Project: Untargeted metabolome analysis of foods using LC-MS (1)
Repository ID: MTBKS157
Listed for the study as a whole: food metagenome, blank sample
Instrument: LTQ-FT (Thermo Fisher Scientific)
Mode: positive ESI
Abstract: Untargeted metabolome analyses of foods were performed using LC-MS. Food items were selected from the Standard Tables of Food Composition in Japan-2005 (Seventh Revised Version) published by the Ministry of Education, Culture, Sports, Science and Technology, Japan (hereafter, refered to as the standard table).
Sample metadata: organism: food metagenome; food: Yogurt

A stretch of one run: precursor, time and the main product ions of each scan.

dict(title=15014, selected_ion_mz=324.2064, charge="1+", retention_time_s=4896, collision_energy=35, x=[268.186], int=[9999])

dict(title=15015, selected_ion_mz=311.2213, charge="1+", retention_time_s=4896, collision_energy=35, x=[183.196, 211.021, 213.268, 225.075, 253.209, 283.338, 293.157], int=[490, 880, 300, 405, 547, 330, 9999])

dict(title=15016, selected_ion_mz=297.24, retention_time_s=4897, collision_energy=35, x=[197.065, 239.201, 279.122], int=[384, 1245, 9999])

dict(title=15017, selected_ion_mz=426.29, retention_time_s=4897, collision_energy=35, x=[203.097, 205.921, 254.216, 295.986, 323.249, 326.056, 332.233, 332.991, 337.409, 338.810, 341.282, 352.306, 359.163, 369.731, 383.040, 384.799, 390.305, 391.073, 395.207, 407.342, 408.220, 409.236, 411.506], int=[834, 313, 391, 448, 501, 473, 770, 792, 638, 450, 541, 614, 501, 782, 513, 307, 569, 392, 1246, 4597, 9999, 1649, 474])

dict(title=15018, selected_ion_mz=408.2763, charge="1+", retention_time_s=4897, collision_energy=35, x=[185.063, 192.218, 209.124, 212.961, 237.146, 257.062, 271.189, 332.387, 337.320, 347.276, 358.998, 367.410, 377.367, 390.657], int=[3213, 1835, 7826, 1716, 713, 6689, 5102, 3818, 9984, 4731, 2707, 1809, 2008, 9999])

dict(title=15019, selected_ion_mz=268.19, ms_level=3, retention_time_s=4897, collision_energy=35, x=[212.045, 252.192], int=[9999, 678])

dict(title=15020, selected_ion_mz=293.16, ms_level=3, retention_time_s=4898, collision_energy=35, x=[92.797, 95.177, 125.045, 139.071, 140.983, 150.902, 155.231, 179.332, 182.998, 186.759, 189.289, 193.291, 197.170, 209.364, 229.340, 233.035, 235.211, 237.149, 247.200, 250.134, 251.156, 257.243, 265.299, 275.241], int=[424, 753, 340, 651, 804, 1255, 602, 483, 803, 344, 705, 382, 1754, 706, 452, 1418, 1827, 760, 987, 326, 1286, 565, 619, 9999])

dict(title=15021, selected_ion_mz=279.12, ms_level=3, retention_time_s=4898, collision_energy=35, x=[85.055, 88.962, 93.244, 94.995, 108.923, 139.003, 145.174, 147.122, 153.161, 154.932, 159.116, 161.245, 167.153, 174.972, 179.232, 180.827, 183.070, 195.058, 203.205, 207.137, 221.290, 235.172, 243.103, 256.873, 261.287, 270.131], int=[467, 2018, 506, 303, 942, 908, 1715, 1501, 336, 601, 731, 1031, 1860, 469, 1031, 930, 2159, 603, 2253, 2120, 3972, 1062, 3213, 830, 9999, 636])

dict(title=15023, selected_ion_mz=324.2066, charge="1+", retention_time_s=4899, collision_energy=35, x=[268.167], int=[9999])

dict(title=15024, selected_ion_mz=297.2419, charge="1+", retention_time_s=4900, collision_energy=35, x=[197.062, 239.213, 261.198, 279.174], int=[457, 953, 583, 9999])

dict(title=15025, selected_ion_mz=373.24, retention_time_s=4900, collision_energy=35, x=[173.064, 175.010, 197.209, 211.060, 225.187, 229.233, 245.254, 265.100, 269.307, 279.333, 281.236, 297.332, 327.056, 331.948, 337.338, 339.266, 355.251, 356.231, 364.320], int=[856, 870, 305, 1293, 519, 571, 365, 2374, 534, 3667, 1891, 620, 344, 383, 1036, 1074, 9999, 732, 398])

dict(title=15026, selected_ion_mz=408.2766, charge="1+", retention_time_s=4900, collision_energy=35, x=[138.969, 155.106, 158.847, 160.935, 185.078, 187.073, 195.024, 211.975, 225.016, 243.282, 265.327, 278.971, 285.173, 288.227, 289.039, 291.357, 300.254, 313.362, 318.047, 319.968, 323.400, 331.166, 337.257, 341.407, 346.295, 348.967, 355.377, 358.123, 358.967, 363.290, 367.337, 372.331, 373.198, 376.992, 390.244, 391.139], int=[630, 465, 1195, 527, 1528, 997, 854, 554, 835, 1382, 466, 485, 801, 870, 579, 504, 1564, 643, 524, 946, 3054, 995, 2776, 5800, 722, 465, 854, 907, 1308, 1924, 756, 580, 1562, 553, 9999, 3601])

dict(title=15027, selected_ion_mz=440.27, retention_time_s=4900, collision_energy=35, x=[133.070, 152.185, 167.102, 187.206, 190.938, 203.045, 206.188, 213.269, 242.939, 244.964, 250.289, 261.235, 275.345, 280.283, 283.067, 293.344, 303.258, 333.945, 345.106, 347.162, 348.086, 353.321, 354.351, 365.350, 381.255, 386.702, 391.242, 392.286, 394.434, 399.263, 404.365, 414.694, 422.239, 423.411], int=[1313, 463, 456, 1028, 748, 334, 455, 418, 543, 1233, 536, 2330, 1402, 1526, 3608, 1400, 1601, 1457, 660, 1094, 1395, 1175, 2707, 2654, 414, 3457, 1686, 626, 2499, 1410, 5620, 1357, 5180, 9999])

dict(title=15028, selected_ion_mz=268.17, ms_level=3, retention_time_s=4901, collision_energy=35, x=[212.056, 252.144], int=[9999, 902])

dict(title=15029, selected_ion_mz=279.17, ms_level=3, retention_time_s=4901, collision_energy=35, x=[91.052, 95.085, 97.359, 109.072, 119.046, 124.890, 135.243, 141.168, 147.040, 149.145, 150.803, 153.306, 162.776, 165.143, 168.998, 173.027, 177.231, 179.297, 187.249, 191.104, 193.301, 195.375, 203.128, 209.304, 211.351, 220.972, 223.361, 243.087, 261.249], int=[598, 494, 788, 1753, 538, 466, 325, 413, 1048, 491, 594, 368, 327, 432, 1311, 2002, 480, 371, 551, 420, 1361, 526, 611, 300, 438, 1837, 323, 2267, 9999])

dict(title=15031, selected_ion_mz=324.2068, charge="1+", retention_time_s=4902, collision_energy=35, x=[268.129], int=[9999])

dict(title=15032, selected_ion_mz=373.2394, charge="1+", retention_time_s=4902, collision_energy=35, x=[172.980, 182.933, 208.152, 249.182, 265.327, 270.847, 279.212, 281.001, 324.377, 331.924, 337.288, 354.122, 355.318], int=[503, 434, 398, 414, 1474, 346, 3447, 1194, 474, 365, 1355, 323, 9999])

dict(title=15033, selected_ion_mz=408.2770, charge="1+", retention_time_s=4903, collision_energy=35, x=[116.945, 135.176, 163.113, 165.006, 169.113, 218.911, 227.048, 251.164, 255.173, 283.226, 287.315, 293.295, 295.226, 318.952, 337.225, 341.357, 355.074, 357.802, 370.041, 373.247, 377.816, 390.021, 390.980], int=[1368, 1471, 909, 961, 809, 720, 3266, 614, 1028, 1009, 709, 559, 459, 1366, 2125, 9345, 3752, 508, 958, 4502, 739, 2527, 9999])

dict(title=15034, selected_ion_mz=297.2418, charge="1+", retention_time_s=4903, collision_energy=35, x=[122.986, 197.139, 236.992, 239.054, 243.205, 255.241, 261.220, 279.196], int=[310, 791, 345, 380, 572, 315, 694, 9999])

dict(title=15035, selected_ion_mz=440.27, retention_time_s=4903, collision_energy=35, x=[147.114, 148.974, 163.077, 173.052, 179.163, 185.230, 193.228, 206.032, 219.038, 235.122, 254.170, 271.203, 277.055, 283.250, 293.358, 301.283, 313.154, 318.273, 337.404, 339.403, 343.829, 345.679, 351.187, 376.381, 386.755, 391.259, 397.086, 404.774, 408.815, 410.429, 412.387, 421.902, 423.372, 425.471, 430.460, 432.001], int=[1566, 2534, 1110, 953, 741, 2824, 2132, 727, 1861, 1648, 1755, 1649, 915, 4553, 693, 1482, 932, 807, 1100, 1311, 4440, 1700, 1947, 892, 1521, 2092, 982, 2036, 5263, 900, 942, 9999, 3337, 851, 1521, 1315])

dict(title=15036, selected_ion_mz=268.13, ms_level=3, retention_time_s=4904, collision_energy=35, x=[212.039, 252.145], int=[9999, 407])

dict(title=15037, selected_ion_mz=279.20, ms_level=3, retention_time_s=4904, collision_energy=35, x=[92.807, 94.805, 121.125, 123.081, 125.111, 135.062, 137.078, 141.205, 148.969, 155.079, 161.225, 165.609, 169.152, 176.897, 178.974, 183.074, 187.190, 195.022, 203.263, 207.166, 221.201, 232.912, 235.311, 237.275, 243.175, 261.332], int=[480, 931, 1099, 1205, 603, 809, 818, 490, 1222, 625, 688, 871, 687, 451, 431, 1339, 776, 751, 2113, 680, 4885, 403, 430, 1929, 2220, 9999])

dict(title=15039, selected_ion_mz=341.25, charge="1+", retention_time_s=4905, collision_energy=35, x=[247.285, 305.116, 323.297], int=[323, 333, 9999])

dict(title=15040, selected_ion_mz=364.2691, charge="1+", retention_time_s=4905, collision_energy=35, x=[126.967, 131.054, 137.034, 151.060, 163.121, 185.202, 197.139, 203.022, 211.167, 219.154, 221.137, 222.882, 244.901, 277.028, 277.956, 279.086, 287.131, 293.967, 295.223, 305.161, 313.070, 314.979, 326.124, 328.748, 334.171, 336.149, 346.276, 347.152], int=[393, 616, 1548, 897, 615, 1650, 300, 1043, 2060, 616, 579, 413, 858, 749, 487, 903, 711, 301, 675, 9999, 652, 300, 355, 1396, 491, 1261, 8046, 9350])

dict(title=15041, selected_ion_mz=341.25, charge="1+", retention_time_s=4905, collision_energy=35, x=[301.216, 307.342, 325.304], int=[308, 1094, 9999])

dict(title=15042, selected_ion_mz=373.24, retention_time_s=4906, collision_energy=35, x=[161.016, 191.073, 214.260, 227.040, 241.270, 259.186, 265.094, 279.312, 281.284, 283.293, 319.315, 332.150, 337.356, 341.312, 355.223], int=[671, 721, 363, 456, 347, 525, 939, 3947, 2905, 496, 408, 389, 457, 725, 9999])

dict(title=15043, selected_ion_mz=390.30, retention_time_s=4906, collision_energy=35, x=[341.376, 355.270, 359.146, 372.659], int=[9999, 859, 496, 344])

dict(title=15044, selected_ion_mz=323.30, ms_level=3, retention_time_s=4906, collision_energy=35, x=[94.979, 106.932, 133.021, 135.148, 145.069, 149.171, 156.992, 163.020, 164.932, 169.080, 173.091, 175.302, 182.995, 197.127, 199.191, 237.203, 239.119, 245.346, 247.309, 249.482, 263.130, 277.247, 285.280, 287.237, 295.566, 303.393, 305.280], int=[572, 500, 514, 1778, 347, 318, 718, 691, 414, 981, 327, 830, 1316, 1064, 466, 563, 365, 2492, 3684, 468, 640, 873, 318, 1701, 570, 683, 9999])

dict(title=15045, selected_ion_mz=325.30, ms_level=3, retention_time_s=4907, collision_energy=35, x=[97.327, 122.939, 145.244, 168.487, 203.170, 209.266, 220.509, 247.384, 249.349, 268.309, 283.011, 289.379, 307.234], int=[517, 953, 365, 496, 396, 648, 770, 823, 447, 581, 798, 460, 9999])

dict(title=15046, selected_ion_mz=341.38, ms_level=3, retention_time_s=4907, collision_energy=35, x=[135.010, 147.007, 247.230, 257.127, 323.297], int=[922, 511, 609, 312, 9999])

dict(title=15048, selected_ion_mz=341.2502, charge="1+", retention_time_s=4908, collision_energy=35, x=[247.237, 305.085, 323.322], int=[594, 351, 9999])

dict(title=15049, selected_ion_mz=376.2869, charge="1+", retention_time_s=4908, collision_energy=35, x=[169.135, 209.153, 221.009, 266.989, 281.070, 305.195, 306.909, 308.911, 316.129, 325.402, 327.379, 339.076, 341.365, 358.762], int=[334, 554, 749, 339, 416, 334, 345, 360, 628, 352, 9999, 651, 6386, 5039])

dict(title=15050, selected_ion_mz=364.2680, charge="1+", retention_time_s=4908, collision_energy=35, x=[146.973, 151.077, 155.128, 165.129, 170.929, 172.012, 185.100, 191.151, 197.182, 201.182, 202.814, 219.142, 225.180, 228.015, 235.294, 241.231, 250.981, 270.280, 274.323, 275.051, 277.321, 281.084, 289.272, 295.228, 297.340, 304.347, 305.155, 306.276, 308.343, 322.037, 323.066, 328.666, 337.246, 346.106, 347.192, 355.425], int=[1720, 1006, 436, 1526, 781, 799, 1092, 1138, 615, 1367, 1465, 1769, 877, 574, 1224, 958, 863, 663, 2093, 1560, 3344, 1294, 1691, 479, 892, 690, 8974, 962, 601, 637, 1250, 1952, 705, 9999, 7641, 3388])

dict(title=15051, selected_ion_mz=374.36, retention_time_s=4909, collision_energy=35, x=[280.190, 325.102, 356.440], int=[468, 388, 9999])

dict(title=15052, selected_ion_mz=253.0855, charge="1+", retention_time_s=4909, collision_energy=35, x=[106.907, 120.901, 150.942, 154.963, 175.205, 177.086, 183.052, 189.094, 193.135, 194.992, 197.064, 207.147, 208.998, 211.231, 217.073, 225.175, 232.032, 235.275, 237.768, 239.117], int=[388, 306, 4445, 368, 384, 520, 553, 590, 681, 493, 418, 495, 342, 1084, 2895, 1972, 514, 9999, 1695, 370])

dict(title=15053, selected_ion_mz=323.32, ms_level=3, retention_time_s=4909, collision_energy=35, x=[101.111, 106.890, 110.655, 133.152, 135.026, 142.999, 149.018, 156.980, 169.052, 171.231, 183.194, 197.144, 199.220, 205.149, 209.031, 221.186, 235.501, 239.173, 241.112, 245.319, 247.117, 249.303, 253.196, 265.363, 267.536, 295.146, 305.244, 307.399], int=[1083, 726, 537, 364, 1100, 344, 1471, 418, 1826, 710, 1406, 1554, 305, 367, 536, 825, 355, 870, 363, 1405, 2719, 327, 501, 393, 517, 782, 9999, 596])

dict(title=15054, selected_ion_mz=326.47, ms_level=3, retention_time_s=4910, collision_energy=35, x=[96.845], int=[9999])

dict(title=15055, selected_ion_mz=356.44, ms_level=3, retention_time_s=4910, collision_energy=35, x=[200.169, 232.195, 244.205, 259.298, 294.372, 296.360, 312.309, 338.477], int=[652, 547, 1136, 462, 704, 341, 812, 9999])

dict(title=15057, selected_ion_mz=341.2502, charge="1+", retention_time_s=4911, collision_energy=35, x=[247.311, 305.243, 323.297], int=[337, 394, 9999])

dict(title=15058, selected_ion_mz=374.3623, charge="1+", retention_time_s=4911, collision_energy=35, x=[121.925, 326.387, 338.400, 356.427], int=[385, 9999, 1116, 4648])
